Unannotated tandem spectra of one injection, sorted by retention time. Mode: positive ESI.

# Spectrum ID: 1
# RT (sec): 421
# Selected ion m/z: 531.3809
# M/Z	intensity (%)
111.042	3
133.977	3
145.105	3
191.134	3
199.147	3
242.831	3
255.230	3
265.089	4
302.183	3
305.152	4
328.218	3
359.191	3
379.152	4
425.754	3
443.341	3
497.317	4
502.146	3
512.817	3
519.260	3
529.163	3
529.354	5
531.385	100

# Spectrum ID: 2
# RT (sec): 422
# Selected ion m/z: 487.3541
# M/Z	intensity (%)
82.094	3
95.087	3
101.919	3
123.073	3
136.014	4
169.089	3
199.169	3
251.192	3
271.151	3
276.145	3
287.141	3
313.258	3
325.231	3
345.199	3
348.260	3
423.248	3
440.255	3
453.285	3
453.812	3
485.264	5
485.323	4
487.359	100

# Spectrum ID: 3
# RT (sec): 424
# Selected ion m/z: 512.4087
# M/Z	intensity (%)
100.009	21
133.083	56
172.802	22
177.109	36
213.098	19
221.148	23
222.153	18
225.082	29
247.211	23
257.237	21
258.256	18
267.088	19
302.141	20
327.206	35
399.783	27
448.337	20
495.385	100
496.380	30
496.487	24
507.045	20
509.800	20
510.350	28

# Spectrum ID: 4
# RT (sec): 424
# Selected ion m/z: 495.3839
# M/Z	intensity (%)
111.115	28
133.083	100
134.089	27
151.097	32
210.113	35
221.135	27
239.141	35
239.168	28
241.987	38
281.155	39
301.273	28
303.190	29
324.137	26
327.197	41
376.030	28
385.161	41
395.239	29
415.271	26
430.935	27
492.363	27
493.348	27
495.388	75

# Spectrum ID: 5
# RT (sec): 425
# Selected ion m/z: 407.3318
# M/Z	intensity (%)
93.013	19
113.132	21
117.086	18
131.071	18
133.081	38
137.174	22
148.888	25
159.107	17
165.021	25
169.205	22
177.109	33
213.220	18
239.148	31
257.234	23
283.248	18
297.235	21
301.249	18
301.276	24
341.268	21
397.803	18
405.268	21
407.335	100

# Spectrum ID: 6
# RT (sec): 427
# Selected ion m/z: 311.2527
# M/Z	intensity (%)
139.104	7
142.855	11
147.113	8
163.165	9
183.135	9
188.933	6
189.136	7
245.224	13
258.797	5
265.250	6
265.273	4
266.246	6
284.130	6
308.998	4
309.030	4
309.117	5
309.203	40
309.271	9
311.254	100

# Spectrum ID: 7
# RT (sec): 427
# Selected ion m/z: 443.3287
# M/Z	intensity (%)
105.067	6
145.100	5
155.103	6
187.958	5
200.869	5
227.141	4
251.182	5
283.268	5
301.218	5
326.779	5
342.305	4
347.903	6
351.200	7
385.158	5
399.249	4
402.373	4
425.311	5
426.344	5
427.291	6
441.290	8
441.334	5
443.331	100

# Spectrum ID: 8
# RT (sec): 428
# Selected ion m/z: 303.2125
# M/Z	intensity (%)
89.022	20
117.022	20
135.034	19
135.082	17
135.117	17
145.083	100
160.103	7
170.037	23
173.082	38
191.087	18
201.146	34
247.239	28
283.252	16
301.139	15
301.167	5
301.274	9

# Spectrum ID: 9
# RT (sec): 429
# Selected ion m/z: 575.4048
# M/Z	intensity (%)
157.083	4
223.133	3
275.193	4
278.222	4
305.151	3
325.187	5
337.202	5
351.245	4
391.733	3
413.302	4
416.184	4
438.291	3
458.422	3
468.354	3
506.198	3
508.511	5
529.889	4
534.278	3
572.236	3
572.436	4
573.392	4
575.413	100

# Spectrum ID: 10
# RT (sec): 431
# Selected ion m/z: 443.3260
# M/Z	intensity (%)
131.087	51
145.107	66
171.113	55
255.230	47
267.147	52
299.190	60
301.332	60
329.187	52
329.249	69
362.908	48
367.991	48
386.742	52
401.348	48
405.742	53
407.235	55
409.256	79
423.259	48
427.339	64
441.134	66
441.183	100
441.261	64
441.372	51

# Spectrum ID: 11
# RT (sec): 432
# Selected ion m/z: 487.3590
# M/Z	intensity (%)
130.051	5
204.087	5
216.190	5
216.243	4
221.131	4
227.058	6
228.151	6
241.036	5
245.107	5
248.826	5
262.965	6
279.810	4
297.153	4
341.313	7
399.287	4
441.303	4
452.076	4
477.680	4
479.296	5
485.280	6
485.315	4
487.361	100

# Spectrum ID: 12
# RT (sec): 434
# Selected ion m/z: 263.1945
# M/Z	intensity (%)
95.083	31
152.070	37
183.095	33
186.907	34
247.252	34
261.120	100
261.179	19
261.227	25

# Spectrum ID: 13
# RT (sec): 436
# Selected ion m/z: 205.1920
# M/Z	intensity (%)
123.122	35
149.095	26
172.060	42
178.123	26
205.193	100

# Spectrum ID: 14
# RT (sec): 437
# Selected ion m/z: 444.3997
# M/Z	intensity (%)
101.090	3
123.120	4
137.028	4
155.141	4
183.909	4
225.169	5
236.071	4
282.901	4
297.232	4
311.294	35
312.297	12
363.428	5
380.183	3
382.282	4
396.800	3
403.185	4
410.806	4
414.279	3
425.351	4
430.733	6
442.359	7
444.404	100

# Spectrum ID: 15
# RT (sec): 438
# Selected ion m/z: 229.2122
# M/Z	intensity (%)
102.003	15
131.121	20
137.105	9
159.133	24
163.939	11
171.137	18
173.158	24
178.157	22
186.958	22
195.067	10
209.174	17
226.796	28
227.201	17
229.214	100

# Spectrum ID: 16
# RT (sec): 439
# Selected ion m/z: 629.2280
# M/Z	intensity (%)
105.041	8
130.114	10
175.070	10
195.098	9
229.207	9
255.230	20
295.166	10
298.252	9
314.188	10
401.213	8
415.305	8
425.347	9
496.329	8
522.808	9
559.704	15
561.744	8
570.953	8
575.393	8
594.387	11
614.321	12
627.150	8
629.237	100

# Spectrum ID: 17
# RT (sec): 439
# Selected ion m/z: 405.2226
# M/Z	intensity (%)
138.994	12
148.120	17
149.022	12
185.071	14
190.999	11
204.998	10
233.116	10
247.869	10
274.860	12
279.087	12
279.243	11
281.129	12
288.204	15
325.274	100
326.282	36
327.270	13
328.264	12
337.086	12
342.155	14
346.206	13
361.238	11
403.279	17

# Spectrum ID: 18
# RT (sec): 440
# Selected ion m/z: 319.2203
# M/Z	intensity (%)
134.080	22
156.951	14
168.946	30
189.038	15
205.129	18
240.183	17
257.186	22
263.736	28
273.180	21
275.197	17
295.190	21
299.201	19
315.184	9
317.120	22
319.223	100

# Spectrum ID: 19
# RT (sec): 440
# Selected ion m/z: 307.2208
# M/Z	intensity (%)
107.066	25
111.075	33
122.115	27
128.150	29
161.097	26
167.104	22
175.975	28
246.917	22
268.793	16
287.158	7
305.159	18
305.204	8
305.236	19
305.667	7
307.222	100

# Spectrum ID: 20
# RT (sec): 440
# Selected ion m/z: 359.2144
# M/Z	intensity (%)
163.073	5
183.129	8
212.155	7
247.073	7
247.884	6
277.260	8
279.176	6
282.863	9
291.926	5
297.166	7
300.990	8
311.291	4
325.281	10
343.208	6
355.262	4
355.705	3
356.266	6
356.295	6
357.208	4
357.292	10
357.329	4
359.218	100

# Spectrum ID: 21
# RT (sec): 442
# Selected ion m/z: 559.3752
# M/Z	intensity (%)
118.066	21
133.045	18
162.977	21
178.997	19
203.144	20
270.279	17
273.183	17
274.197	25
366.968	24
377.223	20
433.223	27
488.356	24
515.407	19
523.317	19
523.362	19
535.365	17
537.301	17
539.416	17
556.378	18
557.290	18
557.358	28
559.379	100

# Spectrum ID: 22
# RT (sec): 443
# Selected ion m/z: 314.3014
# M/Z	intensity (%)
97.061	11
111.117	13
146.978	5
149.059	21
151.143	9
163.147	14
182.156	9
184.838	8
239.086	17
273.174	23
285.164	11
292.052	12
311.235	10
312.215	8
312.247	11
312.314	7
312.360	100
312.704	6

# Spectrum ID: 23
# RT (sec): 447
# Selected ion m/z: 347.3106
# M/Z	intensity (%)
133.086	53
151.096	100
151.153	43
163.134	13
193.131	41
274.065	42
290.031	49
302.352	33
333.310	53

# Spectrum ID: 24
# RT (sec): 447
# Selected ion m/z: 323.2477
# M/Z	intensity (%)
85.106	26
118.901	9
160.128	39
225.114	29
243.010	27
259.246	17
280.241	17
284.298	19
285.292	23
307.189	22
307.259	7
313.130	15
321.248	19
323.248	100

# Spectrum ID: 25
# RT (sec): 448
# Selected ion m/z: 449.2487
# M/Z	intensity (%)
95.899	10
149.131	9
182.037	7
222.143	8
267.162	9
307.188	7
311.248	7
322.243	9
328.241	7
366.186	7
369.296	100
370.299	30
373.251	8
377.284	11
401.347	7
428.347	8
429.398	11
436.322	8
445.289	7
446.299	8
446.415	8
447.313	8

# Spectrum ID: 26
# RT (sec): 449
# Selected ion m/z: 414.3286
# M/Z	intensity (%)
102.054	38
120.062	37
130.049	100
131.050	36
148.057	97
149.133	35
197.082	35
226.883	50
290.872	52
291.124	35
305.207	41
343.226	46
347.250	37
364.923	40
391.299	47
391.772	42
395.294	35
396.321	39
397.315	72
399.189	35
411.305	46
412.315	36

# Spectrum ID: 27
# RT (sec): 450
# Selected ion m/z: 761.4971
# M/Z	intensity (%)
131.068	27
133.086	30
151.126	24
184.073	24
230.050	28
233.076	26
259.204	25
279.033	25
300.151	34
393.199	28
421.369	37
451.275	26
479.040	32
590.345	34
606.461	29
621.706	27
656.855	26
704.396	26
723.017	32
758.722	32
759.432	28
761.492	100

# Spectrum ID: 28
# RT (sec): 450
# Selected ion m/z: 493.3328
# M/Z	intensity (%)
133.082	22
158.962	21
166.094	17
188.108	22
210.116	19
224.136	21
232.129	19
298.165	21
308.221	23
330.242	17
337.117	19
395.232	26
413.321	91
414.327	56
423.287	19
431.781	20
436.988	17
460.803	19
467.355	19
476.326	18
491.301	33
493.339	100

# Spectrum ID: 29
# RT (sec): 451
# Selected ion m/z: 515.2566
# M/Z	intensity (%)
142.936	20
211.061	6
227.057	5
227.120	6
233.220	6
275.091	6
303.143	8
315.329	5
352.994	5
367.286	5
379.877	5
381.317	7
416.856	5
451.343	6
454.356	5
482.311	11
482.815	11
483.334	6
513.299	7
513.344	12
513.381	9
515.263	100

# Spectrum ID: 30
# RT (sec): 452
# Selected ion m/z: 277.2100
# M/Z	intensity (%)
91.112	18
107.084	19
175.798	8
223.163	12
223.785	17
237.116	17
238.112	16
275.125	7
275.237	13
277.212	100

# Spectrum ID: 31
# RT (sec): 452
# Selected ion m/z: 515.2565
# M/Z	intensity (%)
106.014	3
133.100	4
142.939	6
159.118	4
175.147	3
189.827	4
209.108	3
261.073	4
295.296	4
346.239	4
348.257	3
366.131	3
385.214	4
411.301	12
414.219	5
433.713	4
453.036	4
471.998	4
513.317	4
513.346	7
513.385	4
515.261	100

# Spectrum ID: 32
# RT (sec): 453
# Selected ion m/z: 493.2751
# M/Z	intensity (%)
109.023	11
195.140	8
207.826	8
211.086	9
265.147	11
271.102	9
281.253	11
333.256	10
337.207	9
364.264	13
402.954	9
413.322	100
413.376	9
414.328	24
437.197	12
446.292	9
460.314	11
460.805	8
473.435	8
474.440	9
477.306	10
490.815	9

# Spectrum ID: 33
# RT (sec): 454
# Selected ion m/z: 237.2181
# M/Z	intensity (%)
95.087	22
97.063	19
97.094	18
105.067	19
109.098	20
111.117	21
135.110	12
151.151	16
204.158	14
211.903	17
219.214	86
220.155	13
220.208	14
226.772	16
235.120	13
235.124	12
235.141	18
237.221	100

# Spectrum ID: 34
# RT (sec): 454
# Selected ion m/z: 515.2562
# M/Z	intensity (%)
104.994	11
106.860	8
151.102	8
239.147	9
242.183	10
282.713	9
330.323	11
347.306	10
349.267	10
367.194	11
398.062	9
398.280	9
409.194	9
421.296	10
435.364	36
436.382	10
437.367	9
449.999	10
471.258	12
497.309	10
513.358	19
515.260	100

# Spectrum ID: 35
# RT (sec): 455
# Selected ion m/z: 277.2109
# M/Z	intensity (%)
167.106	64
188.015	85
237.212	100
261.217	92

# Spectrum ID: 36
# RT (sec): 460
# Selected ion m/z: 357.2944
# M/Z	intensity (%)
93.067	20
95.086	20
100.070	27
109.102	25
111.079	20
114.061	21
121.099	15
163.157	20
177.989	16
222.197	19
247.132	17
247.240	46
248.250	19
249.255	16
265.252	100
266.253	16
266.289	16
283.255	16
334.248	19
339.284	57
340.289	20
355.261	40

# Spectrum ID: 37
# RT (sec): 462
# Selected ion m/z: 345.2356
# M/Z	intensity (%)
85.912	8
93.107	10
105.028	10
133.978	7
136.029	11
157.912	8
163.072	30
164.071	11
203.052	10
206.127	12
221.841	7
251.229	9
253.236	14
287.703	10
294.881	8
296.031	9
299.190	11
309.271	12
327.229	8
343.162	8
343.222	8
345.237	100

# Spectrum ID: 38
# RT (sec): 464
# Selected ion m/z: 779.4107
# M/Z	intensity (%)
142.934	16
207.111	10
209.029	11
239.079	9
265.094	9
280.227	11
287.145	15
321.247	10
411.313	10
419.287	14
435.302	9
497.378	9
659.468	29
660.469	25
661.474	9
665.134	9
669.535	12
679.465	10
701.457	9
745.930	13
777.488	16
779.415	100

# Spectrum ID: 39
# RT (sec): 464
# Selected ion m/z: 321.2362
# M/Z	intensity (%)
125.146	3
161.127	9
162.931	2
164.148	11
169.119	10
200.029	10
220.111	9
226.874	10
231.205	10
249.208	11
250.215	14
260.205	11
263.230	11
264.243	11
266.903	9
277.204	5
317.765	4
319.154	14
319.186	12
321.238	100

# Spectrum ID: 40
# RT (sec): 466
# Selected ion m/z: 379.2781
# M/Z	intensity (%)
145.942	17
163.076	20
179.080	24
181.024	25
184.219	19
192.115	24
198.252	17
204.087	19
232.072	16
238.916	16
247.079	31
270.250	19
311.165	34
313.222	28
315.180	18
317.992	30
319.186	23
321.141	33
339.167	24
377.273	25
377.299	47
379.279	100

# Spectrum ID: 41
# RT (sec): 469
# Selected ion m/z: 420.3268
# M/Z	intensity (%)
155.049	18
171.140	100
172.139	16
173.142	10
339.281	26
340.285	20
341.206	13
341.275	13
342.177	12
364.172	11
401.297	11
403.309	13
404.309	13

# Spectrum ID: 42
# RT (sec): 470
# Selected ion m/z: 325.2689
# M/Z	intensity (%)
111.046	8
119.087	10
121.098	9
132.128	8
151.199	9
190.246	10
244.885	11
257.924	10
258.851	9
261.271	10
263.247	11
267.260	9
277.217	8
278.216	9
279.232	7
284.140	7
285.282	11
288.102	9
299.886	8
307.297	10
308.124	13
325.271	100

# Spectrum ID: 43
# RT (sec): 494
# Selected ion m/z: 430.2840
# M/Z	intensity (%)
151.886	8
178.923	7
210.116	9
228.192	8
255.895	7
275.276	6
307.678	7
315.230	9
317.234	8
318.195	7
318.223	11
361.265	12
362.927	12
367.347	7
371.175	6
413.344	8
419.306	6
419.371	7
419.799	6
427.332	12
428.347	7
430.287	100

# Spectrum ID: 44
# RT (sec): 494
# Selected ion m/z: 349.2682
# M/Z	intensity (%)
179.019	11
205.084	5
227.793	8
235.130	6
283.232	6
293.954	8
307.256	8
315.732	1
347.185	14
349.272	100

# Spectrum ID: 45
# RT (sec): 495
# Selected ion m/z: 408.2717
# M/Z	intensity (%)
121.103	80
130.948	67
145.016	100
158.970	31
221.170	84
231.206	55
250.178	62
250.833	75
270.987	60
295.129	71
298.255	49
311.278	62
321.241	51
336.695	76
387.225	91
388.216	51
391.336	69
403.353	44
406.285	56
406.326	58
406.393	53

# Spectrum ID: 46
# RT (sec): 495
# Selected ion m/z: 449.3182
# M/Z	intensity (%)
122.095	42
159.080	34
169.099	27
229.150	49
231.906	20
257.883	49
259.025	40
315.213	36
317.258	25
327.205	41
342.737	47
369.261	33
381.310	32
383.206	100
412.268	36
415.455	32
426.296	35
432.354	36
446.283	16
447.245	31
447.299	44
447.337	24

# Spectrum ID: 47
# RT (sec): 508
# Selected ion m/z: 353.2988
# M/Z	intensity (%)
99.061	8
101.038	4
147.080	5
193.154	8
247.208	6
259.201	7
269.214	5
295.286	7
307.257	6
308.268	7
313.293	6
314.290	7
324.696	1
331.297	9
332.293	6
340.140	8
349.304	6
351.115	3
351.200	4
351.253	6
353.301	100

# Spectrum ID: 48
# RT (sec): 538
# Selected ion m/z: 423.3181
# M/Z	intensity (%)
105.135	75
107.078	38
147.109	100
216.917	94
239.176	69
240.104	33
255.152	56
298.352	67
355.159	67
399.200	50
421.249	65
421.306	62

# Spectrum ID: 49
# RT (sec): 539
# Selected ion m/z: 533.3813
# M/Z	intensity (%)
133.077	14
175.094	18
205.126	17
226.945	23
227.204	24
232.130	17
239.172	23
249.111	19
283.176	20
284.184	15
327.244	19
378.202	20
403.381	21
436.261	17
465.361	17
497.051	19
498.450	16
513.014	24
530.409	20
531.366	77
531.860	26
533.386	100

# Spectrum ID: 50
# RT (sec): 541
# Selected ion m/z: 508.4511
# M/Z	intensity (%)
196.025	28
215.144	38
222.124	28
239.148	50
289.254	34
297.315	24
341.335	25
359.350	25
375.958	23
379.761	28
403.498	26
416.775	30
439.152	24
467.314	32
479.832	32
491.235	26
491.428	100
492.424	27
492.436	47
499.861	30
506.352	26
506.387	35

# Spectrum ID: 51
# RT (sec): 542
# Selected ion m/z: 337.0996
# M/Z	intensity (%)
116.021	39
121.099	54
126.135	70
185.172	56
213.197	61
228.948	61
248.016	56
249.743	50
268.255	46
277.692	43
299.687	31
301.174	39
304.916	46
321.320	100
333.787	10
334.151	40
335.185	63
335.254	36

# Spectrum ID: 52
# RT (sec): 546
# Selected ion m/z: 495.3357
# M/Z	intensity (%)
91.075	27
109.098	22
123.117	27
158.965	44
212.198	19
226.945	47
247.837	20
327.968	25
351.196	27
362.922	60
367.274	28
382.304	19
388.266	33
430.907	27
471.798	19
480.401	19
486.168	20
491.043	29
493.218	34
493.383	59
493.797	26
495.333	100

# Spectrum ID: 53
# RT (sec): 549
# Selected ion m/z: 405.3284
# M/Z	intensity (%)
214.003	70
267.209	70
269.015	100
289.719	47
339.169	64
365.841	42
400.412	32
403.209	23
403.313	81
403.402	79

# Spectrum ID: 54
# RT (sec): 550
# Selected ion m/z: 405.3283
# M/Z	intensity (%)
134.999	42
226.959	100
259.250	54
317.911	25
327.800	40
331.729	52
337.094	32
355.373	43
358.298	42
367.889	54
391.947	76
395.937	8
403.282	52
403.342	52

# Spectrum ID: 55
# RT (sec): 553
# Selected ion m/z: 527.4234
# M/Z	intensity (%)
184.884	13
226.950	18
299.358	13
306.909	13
318.815	11
320.862	18
371.135	11
394.894	11
433.242	6
438.811	12
461.358	7
479.393	8
487.348	9
496.761	10
501.813	12
509.336	14
523.725	9
524.322	11
524.596	19
524.860	21
525.404	12
527.426	100

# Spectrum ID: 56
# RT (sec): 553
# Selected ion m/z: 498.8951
# M/Z	intensity (%)
133.090	16
158.965	21
189.023	15
195.136	14
226.949	100
227.950	16
251.955	12
294.936	17
339.159	21
361.331	14
362.924	37
362.957	18
363.931	14
367.147	17
370.993	13
388.850	13
430.911	17
435.387	11
452.251	11
457.344	15
478.443	14
497.336	18

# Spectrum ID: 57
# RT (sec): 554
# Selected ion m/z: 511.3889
# M/Z	intensity (%)
159.032	5
188.080	5
226.969	5
242.913	6
290.858	4
298.089	4
306.902	5
308.019	4
308.889	4
314.981	5
320.174	4
381.316	6
400.877	4
423.053	4
432.066	7
441.287	4
442.295	4
478.378	4
484.238	5
508.393	5
509.259	4
511.393	100

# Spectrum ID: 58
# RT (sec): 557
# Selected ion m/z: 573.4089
# M/Z	intensity (%)
134.844	24
153.087	24
184.892	23
214.988	17
226.949	20
261.027	19
263.083	18
266.285	21
317.160	30
365.136	21
471.270	23
523.872	22
554.506	17
565.230	24
568.827	19
569.888	25
570.396	20
570.913	26
571.393	21
571.437	24
571.691	23
573.405	100

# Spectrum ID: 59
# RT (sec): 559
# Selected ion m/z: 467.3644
# M/Z	intensity (%)
133.098	78
235.203	58
284.782	75
287.151	66
288.161	55
291.196	53
305.173	55
329.246	62
337.766	52
387.683	66
400.293	75
423.309	59
424.223	62
429.374	89
430.907	52
440.274	50
451.381	100
465.070	88
465.199	58
465.268	48
465.373	55
465.736	80

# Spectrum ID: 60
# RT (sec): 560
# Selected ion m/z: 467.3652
# M/Z	intensity (%)
124.105	72
135.076	36
158.988	53
226.996	29
258.134	36
307.698	36
362.985	32
427.425	46
427.981	63
429.441	34
430.447	34
438.813	38
447.470	44
450.401	41
451.424	32
456.500	49
460.678	43
461.490	38
462.025	26
465.241	37
465.442	100
465.480	49

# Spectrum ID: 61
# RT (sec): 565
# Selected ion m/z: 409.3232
# M/Z	intensity (%)
96.122	74
166.080	46
183.172	12
186.194	68
203.047	52
203.215	82
227.030	100
251.264	78
316.937	46
319.341	80
343.761	94
368.205	80
405.401	48
406.488	100
406.777	44

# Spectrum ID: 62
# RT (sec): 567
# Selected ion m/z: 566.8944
# M/Z	intensity (%)
158.967	22
159.020	30
168.173	23
198.972	23
227.033	88
259.825	25
363.057	35
409.988	21
429.267	24
431.070	100
433.099	19
445.327	21
455.998	21
500.558	20
501.552	24
555.511	22
564.131	21
564.613	21
564.624	24
564.638	43
564.854	27
565.039	20

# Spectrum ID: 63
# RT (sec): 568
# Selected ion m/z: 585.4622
# M/Z	intensity (%)
210.148	88
226.998	58
240.207	68
283.305	63
307.331	93
317.208	56
362.866	63
430.991	79
447.987	88
510.755	56
528.848	79
542.086	56
543.486	58
550.446	97
554.146	65
559.082	81
561.466	67
565.965	75
582.543	77
583.409	100
583.500	82
583.551	60

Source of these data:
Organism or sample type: Homo sapiens
MS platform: maXis
Extract: ethanol-water (1:1)
Method: electrospray ionization (positive), C18 reverse phase, maXis Impact
Material: skin swab
Clinical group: healthy
Title: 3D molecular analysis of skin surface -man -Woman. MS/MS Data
